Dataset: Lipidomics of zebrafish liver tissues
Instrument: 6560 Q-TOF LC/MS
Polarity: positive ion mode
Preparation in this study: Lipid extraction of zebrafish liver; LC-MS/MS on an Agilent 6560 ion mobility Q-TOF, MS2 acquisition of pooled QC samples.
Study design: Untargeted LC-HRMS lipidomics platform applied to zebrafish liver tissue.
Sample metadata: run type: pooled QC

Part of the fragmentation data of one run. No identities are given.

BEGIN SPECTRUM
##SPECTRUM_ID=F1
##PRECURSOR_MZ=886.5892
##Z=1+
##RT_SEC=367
184.0739/100
804.5474/87
886.5948/66
828.5425/18
86.0979/13
745.4717/11
805.5514/8
621.4904/8
245.2271/7
579.2866/7
805.4905/7
803.5207/6
746.0370/5
207.9930/4
END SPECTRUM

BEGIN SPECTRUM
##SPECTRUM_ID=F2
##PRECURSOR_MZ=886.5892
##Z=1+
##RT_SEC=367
886.5959/100
184.0735/30
804.5500/11
627.5277/9
828.5389/9
805.5538/5
804.6113/3
459.2238/3
END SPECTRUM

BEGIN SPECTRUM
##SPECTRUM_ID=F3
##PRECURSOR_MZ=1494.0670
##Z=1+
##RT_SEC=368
756.5533/100
184.0746/21
728.5103/20
780.5499/15
757.5517/5
END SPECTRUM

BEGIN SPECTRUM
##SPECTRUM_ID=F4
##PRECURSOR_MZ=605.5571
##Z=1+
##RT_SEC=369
605.5554/100
337.2695/18
311.2577/16
339.2875/10
260.2097/8
309.2387/6
338.2768/5
141.1293/3
END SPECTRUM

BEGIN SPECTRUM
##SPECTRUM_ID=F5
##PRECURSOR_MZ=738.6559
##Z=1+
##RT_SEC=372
184.0727/100
738.6453/83
597.4868/37
598.4894/11
313.2719/4
END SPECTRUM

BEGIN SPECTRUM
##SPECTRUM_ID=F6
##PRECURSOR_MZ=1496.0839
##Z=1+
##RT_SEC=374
732.5541/100
184.0750/17
706.5311/11
733.5483/9
END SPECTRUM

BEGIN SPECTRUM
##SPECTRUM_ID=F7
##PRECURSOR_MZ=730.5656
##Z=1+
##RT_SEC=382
730.5751/100
385.2733/81
184.0741/67
189.1651/31
387.2912/20
311.2388/20
269.1869/18
79.0543/16
109.0997/14
291.2130/13
695.5044/13
589.5180/10
237.1637/9
321.2537/8
END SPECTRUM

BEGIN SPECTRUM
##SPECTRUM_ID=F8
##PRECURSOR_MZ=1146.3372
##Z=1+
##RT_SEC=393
355.0701/100
371.1012/78
429.0882/57
445.1238/55
221.0827/34
281.0511/30
223.0621/27
356.0678/19
341.0184/8
577.1300/8
446.1176/8
504.1143/8
73.0463/6
429.7061/6
END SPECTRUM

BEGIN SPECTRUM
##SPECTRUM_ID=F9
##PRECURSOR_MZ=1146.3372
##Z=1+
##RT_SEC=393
1146.3250/100
355.0687/94
371.0994/61
429.0850/57
445.1201/45
1111.2939/29
281.0513/26
503.1067/21
73.0448/17
372.1033/13
519.1319/12
266.9484/9
446.1178/8
445.0101/6
END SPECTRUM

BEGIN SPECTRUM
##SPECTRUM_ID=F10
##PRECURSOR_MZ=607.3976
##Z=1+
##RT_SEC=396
313.2732/100
573.4885/83
335.2577/65
261.2187/43
607.3925/41
551.3288/34
591.4992/31
309.2450/23
311.2593/23
495.2634/18
337.2739/11
317.2469/11
85.0643/11
175.1457/10
END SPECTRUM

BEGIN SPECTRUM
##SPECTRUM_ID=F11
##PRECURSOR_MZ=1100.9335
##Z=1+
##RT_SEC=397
537.3954/100
586.5166/37
587.5198/11
538.3957/6
END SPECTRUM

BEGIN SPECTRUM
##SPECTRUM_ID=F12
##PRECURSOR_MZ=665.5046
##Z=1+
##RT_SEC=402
665.5067/100
553.3359/14
496.2683/10
609.3962/9
552.3303/7
497.2693/5
551.3284/3
60.0561/2
554.3404/2
383.2567/2
410.2759/2
440.2142/1
351.2276/1
608.3877/1
END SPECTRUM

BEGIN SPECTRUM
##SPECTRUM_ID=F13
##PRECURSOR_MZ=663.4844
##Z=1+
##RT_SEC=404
551.3282/100
607.3921/100
495.2646/72
552.3301/30
608.3949/21
439.2050/11
287.2354/6
496.2747/6
123.1058/5
351.2306/5
109.0966/5
END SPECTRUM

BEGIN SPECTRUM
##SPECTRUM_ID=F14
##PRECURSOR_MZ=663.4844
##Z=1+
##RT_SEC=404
663.4802/100
607.3912/43
551.3251/14
495.2639/10
608.3908/7
552.3258/6
END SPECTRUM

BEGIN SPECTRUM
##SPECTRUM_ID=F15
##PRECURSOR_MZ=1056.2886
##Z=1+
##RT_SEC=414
371.1011/100
355.0697/93
429.0899/54
445.1209/50
281.0493/18
341.0179/18
372.1029/10
503.1060/10
446.1247/8
430.0888/8
356.0741/7
282.0483/7
1056.2794/7
519.1371/5
END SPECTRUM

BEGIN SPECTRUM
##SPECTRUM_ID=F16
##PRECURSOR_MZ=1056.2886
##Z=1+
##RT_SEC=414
371.1011/100
1056.2758/83
445.1201/73
355.0697/37
429.0870/20
281.0490/16
519.1393/14
446.1194/11
372.1030/7
341.0178/7
430.0918/7
503.1084/7
297.0843/5
END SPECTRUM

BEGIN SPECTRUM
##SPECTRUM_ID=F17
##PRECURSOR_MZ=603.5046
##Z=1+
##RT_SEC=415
603.5112/100
265.2521/4
135.1133/3
67.0546/2
264.2391/2
233.1827/2
134.1031/2
299.2590/2
345.3275/1
525.9037/1
206.1971/1
275.2387/1
333.1679/1
287.2350/1
END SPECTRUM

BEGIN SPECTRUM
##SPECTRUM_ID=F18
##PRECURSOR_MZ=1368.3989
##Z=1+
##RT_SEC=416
355.0698/100
371.1012/98
429.0884/69
445.1201/62
281.0496/38
503.1064/34
221.0834/17
341.0182/15
295.1025/10
519.1387/9
372.1027/7
356.0701/7
577.1276/6
430.0920/6
END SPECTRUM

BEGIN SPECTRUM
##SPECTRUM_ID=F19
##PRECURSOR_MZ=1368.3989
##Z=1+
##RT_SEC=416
371.1004/100
355.0688/77
429.0887/73
445.1196/51
503.1082/40
281.0516/25
446.1198/11
341.0167/11
221.0817/10
266.9981/9
295.0997/9
519.1370/8
430.0865/6
372.1007/6
END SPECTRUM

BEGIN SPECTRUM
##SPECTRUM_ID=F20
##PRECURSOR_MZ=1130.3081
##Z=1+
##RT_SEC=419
371.1011/100
355.0704/75
445.1205/54
429.0883/43
281.0513/32
372.1006/15
341.0164/14
503.1070/12
1130.2921/12
73.0466/10
297.0808/8
446.1185/7
223.0653/6
221.0827/5
END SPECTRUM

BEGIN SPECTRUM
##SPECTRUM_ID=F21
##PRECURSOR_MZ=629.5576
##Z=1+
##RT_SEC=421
137.1322/100
384.3185/74
341.2971/65
594.5456/55
467.4131/48
329.2951/43
95.0843/41
335.2570/41
496.4405/38
328.3031/35
143.1058/35
340.2869/35
264.2394/33
430.0951/33
END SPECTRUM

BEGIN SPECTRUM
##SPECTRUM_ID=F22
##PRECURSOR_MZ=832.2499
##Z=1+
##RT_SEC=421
355.0709/100
184.0731/57
281.0507/33
221.0836/28
429.0891/19
652.6196/13
503.1087/13
832.2377/10
670.6366/9
415.0364/8
147.0656/8
73.0469/7
356.0714/6
341.0183/5
END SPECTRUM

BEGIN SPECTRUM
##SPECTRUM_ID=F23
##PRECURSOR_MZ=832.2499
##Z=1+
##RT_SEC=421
832.2401/100
355.0702/46
670.6360/24
184.0747/16
281.0511/12
429.0890/9
503.1067/8
221.0858/7
356.0687/7
652.6274/4
577.1219/3
415.0385/3
185.0759/3
535.4283/2
END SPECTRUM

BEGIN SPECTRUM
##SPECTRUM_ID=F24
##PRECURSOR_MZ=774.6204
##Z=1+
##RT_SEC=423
633.5801/100
184.0726/96
774.6143/16
634.5867/15
207.2072/5
71.0858/4
151.1466/4
END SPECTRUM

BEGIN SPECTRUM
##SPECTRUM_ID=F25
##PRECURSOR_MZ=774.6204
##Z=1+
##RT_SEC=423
633.5809/100
774.6163/69
184.0738/40
634.5850/14
267.2638/5
612.6126/4
END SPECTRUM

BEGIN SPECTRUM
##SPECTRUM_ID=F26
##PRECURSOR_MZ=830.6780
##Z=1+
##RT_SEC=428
184.0737/100
185.0764/12
668.6546/10
650.6417/6
121.1019/5
632.6280/4
END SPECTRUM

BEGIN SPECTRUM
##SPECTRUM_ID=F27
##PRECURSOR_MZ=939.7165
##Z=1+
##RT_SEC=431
939.7050/100
624.5000/6
293.2240/5
904.7471/4
187.1477/4
661.4800/3
602.5305/3
644.5320/2
576.5099/2
648.5001/2
660.5228/2
611.4692/2
625.5165/2
922.7688/1
END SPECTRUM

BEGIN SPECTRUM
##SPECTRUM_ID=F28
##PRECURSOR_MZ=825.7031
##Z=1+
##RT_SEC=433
184.0743/100
526.4103/45
645.6370/30
606.5448/24
766.6038/16
663.6483/13
278.2848/12
279.2886/10
494.3842/9
607.5505/9
527.4086/8
642.6177/7
209.0801/7
95.0832/6
END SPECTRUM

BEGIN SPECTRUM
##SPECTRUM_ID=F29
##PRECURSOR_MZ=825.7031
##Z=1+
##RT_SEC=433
825.6973/100
526.4097/26
184.0729/21
645.6404/6
542.4238/5
776.6326/5
811.6595/3
646.6422/3
606.5490/3
527.4213/2
264.2676/2
221.0826/2
642.6130/2
782.5630/2
END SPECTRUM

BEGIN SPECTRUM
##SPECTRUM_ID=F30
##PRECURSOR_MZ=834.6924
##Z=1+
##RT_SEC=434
184.0734/100
521.4556/25
549.4877/15
561.4516/15
515.4073/14
589.4803/14
569.4569/14
590.4808/13
523.4668/12
567.4412/12
97.0969/11
535.4365/10
563.4600/9
311.2534/8
END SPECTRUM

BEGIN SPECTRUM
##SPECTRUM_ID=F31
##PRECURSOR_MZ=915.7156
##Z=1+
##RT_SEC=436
915.7052/100
880.7452/17
341.2115/5
602.5207/4
753.7215/3
598.4904/3
601.5220/3
599.5019/2
626.5229/2
70.0736/2
881.7480/2
259.2044/2
595.4582/2
898.7471/2
END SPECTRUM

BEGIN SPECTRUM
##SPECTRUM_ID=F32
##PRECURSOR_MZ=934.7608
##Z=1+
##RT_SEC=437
934.7472/100
573.4845/29
917.7184/17
313.2713/13
589.4818/12
636.4643/10
849.6783/10
534.4161/9
199.1461/9
899.7149/8
661.4713/8
309.2198/7
575.5074/7
603.5416/7
END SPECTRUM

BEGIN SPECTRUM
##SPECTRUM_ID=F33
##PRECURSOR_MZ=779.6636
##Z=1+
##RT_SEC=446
165.0903/100
779.6535/28
263.2738/5
109.0995/4
END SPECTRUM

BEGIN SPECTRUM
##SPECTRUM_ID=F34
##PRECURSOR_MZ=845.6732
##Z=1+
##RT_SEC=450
845.6617/100
184.0739/37
185.0765/5
589.4799/5
205.1188/4
298.3432/4
825.7324/3
549.0168/3
83.0862/3
617.4474/3
397.3886/2
104.1055/2
END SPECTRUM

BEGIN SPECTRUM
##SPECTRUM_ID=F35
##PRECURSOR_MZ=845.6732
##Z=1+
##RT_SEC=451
845.6630/100
184.0748/10
133.0986/4
185.0752/4
589.4653/3
563.5010/3
574.4830/2
277.2160/2
186.0761/2
551.5053/2
END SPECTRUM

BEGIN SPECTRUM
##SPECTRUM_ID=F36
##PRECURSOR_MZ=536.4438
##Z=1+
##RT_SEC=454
444.3740/100
536.4395/98
445.3787/22
133.0991/19
219.1164/14
186.1333/13
307.2374/13
209.1334/11
119.0877/11
197.1357/11
177.1660/11
159.1125/10
97.1005/9
281.0532/8
END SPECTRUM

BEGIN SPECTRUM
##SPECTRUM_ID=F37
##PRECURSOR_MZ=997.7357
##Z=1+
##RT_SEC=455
997.7283/100
121.0521/17
937.7444/5
555.3584/5
355.0766/4
END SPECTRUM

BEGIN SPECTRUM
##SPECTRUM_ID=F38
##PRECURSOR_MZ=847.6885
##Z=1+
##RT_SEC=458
847.6791/100
603.5274/13
547.4626/9
585.0261/6
545.4475/4
567.4305/4
483.3531/3
173.1309/3
415.8402/3
184.0694/2
END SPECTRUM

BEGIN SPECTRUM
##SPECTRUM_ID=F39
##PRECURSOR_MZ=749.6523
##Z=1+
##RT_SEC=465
717.6147/100
749.6424/95
369.3505/39
207.2101/18
718.6180/18
85.1014/13
370.3499/13
149.1310/13
367.3344/11
257.2233/10
368.3380/9
233.2189/8
135.1148/8
349.2798/8
END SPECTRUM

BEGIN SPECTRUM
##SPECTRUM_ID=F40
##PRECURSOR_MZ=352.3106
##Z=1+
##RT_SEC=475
195.1240/100
89.0593/76
133.0845/65
177.1107/29
70.0725/22
151.1006/18
335.2832/15
282.0497/15
172.1235/8
99.1141/6
195.9553/4
249.1925/4
END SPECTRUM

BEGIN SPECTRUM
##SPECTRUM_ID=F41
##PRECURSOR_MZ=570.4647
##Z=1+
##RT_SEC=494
371.2277/100
252.1969/40
201.1085/33
570.4597/33
125.0226/22
554.4258/17
372.2328/16
69.0312/15
133.0841/15
372.3600/12
100.1113/8
553.4285/5
END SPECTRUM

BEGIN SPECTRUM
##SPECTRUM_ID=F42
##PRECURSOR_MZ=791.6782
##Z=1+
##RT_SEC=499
267.2123/100
791.6719/48
268.2136/31
651.5338/29
535.4263/24
133.0971/15
95.0845/13
495.3972/12
673.4852/11
577.5257/10
298.3545/9
732.0928/9
130.1581/8
644.5522/8
END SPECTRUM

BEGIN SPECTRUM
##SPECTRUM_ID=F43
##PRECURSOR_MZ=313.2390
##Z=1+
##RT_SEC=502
313.2373/100
119.0493/9
131.0677/6
268.2717/6
71.0852/3
241.1286/3
END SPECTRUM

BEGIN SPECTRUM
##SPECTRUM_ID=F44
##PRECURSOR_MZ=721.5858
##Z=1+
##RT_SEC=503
721.5767/100
397.2736/46
184.0746/19
384.3320/16
486.3143/11
138.0626/11
398.2773/10
425.2641/8
371.3585/8
255.2137/6
703.7121/6
589.3505/5
99.0789/4
END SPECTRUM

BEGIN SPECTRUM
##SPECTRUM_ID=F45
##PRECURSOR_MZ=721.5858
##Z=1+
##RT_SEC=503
721.5763/100
397.2702/14
607.7848/8
370.3547/6
472.2351/5
END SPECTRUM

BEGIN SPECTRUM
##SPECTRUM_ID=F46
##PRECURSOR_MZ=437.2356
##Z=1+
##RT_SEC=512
437.2318/100
107.0485/34
177.1120/22
239.1485/14
209.1170/13
87.0425/13
229.0762/12
210.1195/4
322.0887/3
END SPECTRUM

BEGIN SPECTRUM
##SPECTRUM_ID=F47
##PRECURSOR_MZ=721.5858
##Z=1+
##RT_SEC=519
721.5788/100
214.2533/23
472.2369/10
229.0807/10
303.9199/7
397.2742/5
687.4119/2
END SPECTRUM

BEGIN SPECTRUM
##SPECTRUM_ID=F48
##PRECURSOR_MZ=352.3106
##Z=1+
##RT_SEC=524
89.0601/100
71.0866/30
133.0870/20
85.0999/19
151.0942/12
90.0603/9
117.0896/9
293.0912/7
294.0672/6
END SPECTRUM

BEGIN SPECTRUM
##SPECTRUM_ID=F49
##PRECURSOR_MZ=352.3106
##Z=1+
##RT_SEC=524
195.1223/100
89.0594/63
133.0852/42
177.1102/13
335.2870/7
134.0877/6
90.0638/6
107.0685/5
196.1257/4
END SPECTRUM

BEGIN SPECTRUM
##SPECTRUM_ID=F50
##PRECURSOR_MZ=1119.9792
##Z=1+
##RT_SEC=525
165.0916/100
1119.9628/19
449.2843/14
137.0971/12
429.3744/7
174.1203/5
794.6022/5
233.2279/4
END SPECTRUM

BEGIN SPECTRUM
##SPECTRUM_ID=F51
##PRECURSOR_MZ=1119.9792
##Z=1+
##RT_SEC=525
1119.9680/100
165.0908/55
233.1564/10
429.3695/7
119.0854/7
430.3707/7
429.3908/5
269.2235/5
762.8076/4
1103.9717/4
870.6239/4
863.7746/3
692.6131/2
END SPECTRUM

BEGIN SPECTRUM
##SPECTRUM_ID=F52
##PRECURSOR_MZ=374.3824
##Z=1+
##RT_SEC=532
374.3791/100
202.1207/43
288.2844/18
285.1678/13
282.3197/12
267.9985/10
END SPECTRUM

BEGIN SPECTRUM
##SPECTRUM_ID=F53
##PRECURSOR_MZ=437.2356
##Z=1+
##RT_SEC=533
437.2317/100
209.1177/10
210.1180/9
332.0606/8
107.0574/5
250.0923/3
END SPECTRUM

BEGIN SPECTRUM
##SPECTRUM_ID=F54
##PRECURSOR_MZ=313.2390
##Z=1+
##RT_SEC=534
313.2346/100
296.3289/16
83.0830/11
87.0451/11
270.2783/10
END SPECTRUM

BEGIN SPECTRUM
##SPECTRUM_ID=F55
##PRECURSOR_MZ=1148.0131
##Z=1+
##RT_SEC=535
1147.9980/100
165.0907/82
429.3716/15
719.6346/7
369.3501/5
END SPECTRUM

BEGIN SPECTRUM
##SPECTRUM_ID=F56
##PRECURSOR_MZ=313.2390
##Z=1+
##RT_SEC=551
313.2357/100
296.3255/3
201.1870/3
END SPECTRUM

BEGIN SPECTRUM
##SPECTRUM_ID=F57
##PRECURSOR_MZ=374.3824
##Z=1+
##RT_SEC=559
73.0451/100
91.0527/71
315.2082/16
END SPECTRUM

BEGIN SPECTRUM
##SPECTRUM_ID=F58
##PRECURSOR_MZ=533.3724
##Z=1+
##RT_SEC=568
106.9962/100
133.0880/72
71.0844/54
115.0221/24
END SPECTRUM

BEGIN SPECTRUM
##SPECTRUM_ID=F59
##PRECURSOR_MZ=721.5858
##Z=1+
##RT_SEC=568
721.5767/100
397.2805/31
117.0812/28
209.1116/9
704.0253/9
135.1165/7
396.8049/7
291.2310/6
385.2707/4
END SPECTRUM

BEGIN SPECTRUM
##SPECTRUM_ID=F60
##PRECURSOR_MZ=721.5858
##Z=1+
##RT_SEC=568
721.5759/100
214.2521/11
433.3469/8
347.2826/5
274.0980/4
580.5314/4
137.0863/3
705.4833/3
359.2545/3
227.1601/2
471.2432/2
397.2891/2
END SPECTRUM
